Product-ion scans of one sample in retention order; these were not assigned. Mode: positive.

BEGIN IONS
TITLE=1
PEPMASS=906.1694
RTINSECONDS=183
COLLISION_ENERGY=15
221.0642 999
340.9846 989
355.0352 949
429.0497 807
281.0260 719
906.1669 562
341.9855 540
356.0327 420
430.0459 358
431.0475 326
END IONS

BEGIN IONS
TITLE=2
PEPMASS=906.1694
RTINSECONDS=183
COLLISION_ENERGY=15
355.0363 999
221.0615 604
281.0235 581
429.0439 527
341.9839 490
340.9826 479
906.1617 466
147.0551 381
430.0513 351
266.9724 244
END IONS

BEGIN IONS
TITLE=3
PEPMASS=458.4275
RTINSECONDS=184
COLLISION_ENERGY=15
458.4268 999
366.3733 777
212.2165 298
367.3786 293
213.2185 107
212.2218 76
368.3834 52
451.1718 48
214.2245 37
107.0393 33
END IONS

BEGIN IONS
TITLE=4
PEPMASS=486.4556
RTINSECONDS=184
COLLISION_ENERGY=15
486.4556 999
394.4012 470
212.2162 136
240.2473 135
394.4095 115
395.4005 87
395.4078 61
396.4129 56
192.0561 54
465.3860 35
END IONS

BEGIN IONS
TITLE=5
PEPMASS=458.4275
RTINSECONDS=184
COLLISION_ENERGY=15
458.4258 999
366.3710 398
212.2173 338
366.3791 336
367.3787 125
198.2026 64
428.0715 27
368.3734 26
270.0500 24
438.9077 22
END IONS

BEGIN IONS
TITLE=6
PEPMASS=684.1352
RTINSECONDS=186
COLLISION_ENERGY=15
340.9843 999
429.0457 351
281.0245 326
341.9846 320
147.0521 274
207.0135 269
355.0347 260
430.0447 245
221.0636 218
684.1361 179
END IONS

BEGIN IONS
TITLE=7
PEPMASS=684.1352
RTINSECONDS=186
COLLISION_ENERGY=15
340.9840 999
429.0468 974
355.0333 681
684.1390 566
266.9735 540
221.0640 499
281.0256 456
342.9824 404
341.9809 346
324.9556 301
END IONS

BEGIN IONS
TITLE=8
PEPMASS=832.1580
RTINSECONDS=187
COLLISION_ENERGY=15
355.0351 999
221.0632 387
281.0274 328
266.9712 311
281.0202 305
356.0338 284
832.1633 247
340.9821 196
357.0323 175
282.0265 157
END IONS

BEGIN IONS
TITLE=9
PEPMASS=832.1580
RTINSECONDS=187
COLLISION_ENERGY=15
355.0378 999
281.0239 771
221.0623 653
340.9875 501
832.1572 350
282.0241 276
356.0307 269
356.0412 263
357.0357 243
266.9750 230
END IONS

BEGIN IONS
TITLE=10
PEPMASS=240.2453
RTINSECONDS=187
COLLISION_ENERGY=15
240.2440 999
109.0417 308
227.9333 246
220.8636 187
98.9664 152
155.0470 134
183.1441 121
135.0679 115
133.1721 103
172.7880 100
END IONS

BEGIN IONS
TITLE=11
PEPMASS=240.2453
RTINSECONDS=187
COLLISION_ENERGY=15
240.2450 999
182.0589 134
237.1800 108
121.0556 82
218.7595 82
76.9207 73
164.8589 73
222.8789 70
129.1614 50
185.0382 50
END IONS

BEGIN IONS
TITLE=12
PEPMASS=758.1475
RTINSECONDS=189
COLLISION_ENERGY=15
281.0229 999
340.9845 295
758.1504 289
221.0624 254
355.0351 205
147.0518 203
414.9983 173
429.0488 166
416.9982 120
341.9876 116
END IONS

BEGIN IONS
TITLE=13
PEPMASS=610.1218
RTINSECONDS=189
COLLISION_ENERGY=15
355.0360 999
266.9722 674
221.0617 516
281.0259 434
356.0355 351
281.0211 218
400.9445 180
401.9458 135
510.0930 135
282.0331 122
END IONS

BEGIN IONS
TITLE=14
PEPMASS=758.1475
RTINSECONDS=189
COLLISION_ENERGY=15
281.0233 999
340.9857 518
221.0622 286
355.0337 260
147.0526 210
758.1436 173
282.0276 149
429.0511 147
326.9324 136
207.0112 133
END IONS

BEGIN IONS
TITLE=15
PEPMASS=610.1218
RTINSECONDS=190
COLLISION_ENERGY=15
355.0322 999
281.0207 712
221.0625 684
266.9721 617
355.0392 404
356.0348 337
147.0493 290
400.9381 257
357.0233 234
326.9323 219
END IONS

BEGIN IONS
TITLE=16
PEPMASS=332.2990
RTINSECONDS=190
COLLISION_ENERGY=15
332.2988 999
240.2454 557
91.0454 180
241.2481 85
92.0495 30
END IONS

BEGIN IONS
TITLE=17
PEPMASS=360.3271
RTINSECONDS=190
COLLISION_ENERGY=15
360.3275 999
268.2728 451
91.0456 167
269.2773 57
269.2714 19
338.3654 13
END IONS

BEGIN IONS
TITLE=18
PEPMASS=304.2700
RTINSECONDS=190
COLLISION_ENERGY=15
304.2702 999
212.2163 851
91.0461 301
213.2200 173
51.0471 65
250.9405 27
266.9772 26
92.0491 21
58.0603 19
186.9566 18
END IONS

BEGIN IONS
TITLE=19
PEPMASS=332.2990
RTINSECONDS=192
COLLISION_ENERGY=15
332.2993 999
240.2455 469
91.0458 189
241.2485 90
END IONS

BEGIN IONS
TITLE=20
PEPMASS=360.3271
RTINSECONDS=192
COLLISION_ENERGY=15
360.3272 999
268.2737 499
269.2782 167
91.0456 147
65.0323 19
235.7617 12
270.2823 12
226.9438 11
END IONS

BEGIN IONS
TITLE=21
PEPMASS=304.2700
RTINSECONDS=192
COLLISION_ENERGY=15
304.2706 999
212.2166 598
91.0457 309
213.2174 70
92.0490 52
139.0980 30
223.9921 24
58.0597 22
222.9129 20
109.0527 18
END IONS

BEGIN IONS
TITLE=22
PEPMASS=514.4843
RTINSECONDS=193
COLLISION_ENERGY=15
514.4844 999
422.4315 419
240.2446 280
423.4329 280
423.4416 78
424.4329 61
226.2311 55
108.9999 28
332.0924 28
77.0120 22
END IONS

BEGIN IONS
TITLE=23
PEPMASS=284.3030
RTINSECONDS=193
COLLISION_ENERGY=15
284.3060 999
272.1588 180
186.9561 126
247.8105 120
137.8187 117
210.0280 117
102.0762 114
210.7714 111
184.8172 111
119.0533 108
END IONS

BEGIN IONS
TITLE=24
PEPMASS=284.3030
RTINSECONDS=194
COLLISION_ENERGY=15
284.3044 999
198.8481 58
105.0513 47
271.1895 47
250.9436 43
271.1437 43
136.0979 41
184.0937 41
144.9030 39
202.9975 39
END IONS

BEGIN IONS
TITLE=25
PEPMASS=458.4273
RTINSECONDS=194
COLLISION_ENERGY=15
458.4283 999
366.3731 556
212.2185 153
367.3761 120
198.1998 70
137.1587 60
425.2114 56
213.2233 45
375.2957 40
91.0475 40
END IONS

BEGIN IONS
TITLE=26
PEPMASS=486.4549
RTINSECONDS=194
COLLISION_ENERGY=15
486.4570 999
394.4014 472
395.4106 251
282.0149 96
240.2426 87
212.2153 78
122.0871 67
354.0012 56
240.2491 47
228.8102 45
END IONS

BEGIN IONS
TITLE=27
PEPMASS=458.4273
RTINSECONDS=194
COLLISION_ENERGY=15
458.4261 999
366.3752 545
212.2174 301
367.3778 198
367.3838 74
213.2233 58
165.8936 41
366.7246 39
91.0454 36
368.3781 33
END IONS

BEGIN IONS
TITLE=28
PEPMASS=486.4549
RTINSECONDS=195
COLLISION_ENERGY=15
486.4554 999
394.4002 492
240.2480 218
395.3987 111
212.2216 100
395.4102 95
80.9397 79
396.4127 51
91.0462 40
396.3966 33
END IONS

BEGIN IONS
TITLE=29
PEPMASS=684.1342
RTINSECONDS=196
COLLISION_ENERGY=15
340.9826 999
429.0450 797
221.0620 717
207.0126 612
341.9844 549
266.9729 469
355.0376 392
147.0505 323
684.1339 251
73.0402 241
END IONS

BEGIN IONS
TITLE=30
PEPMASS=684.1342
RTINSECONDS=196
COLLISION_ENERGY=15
340.9845 999
429.0475 613
341.9854 391
355.0358 341
221.0618 308
684.1401 305
266.9771 227
207.0110 221
73.0398 213
356.0291 162
END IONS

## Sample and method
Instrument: Waters SYNAPT G2-S
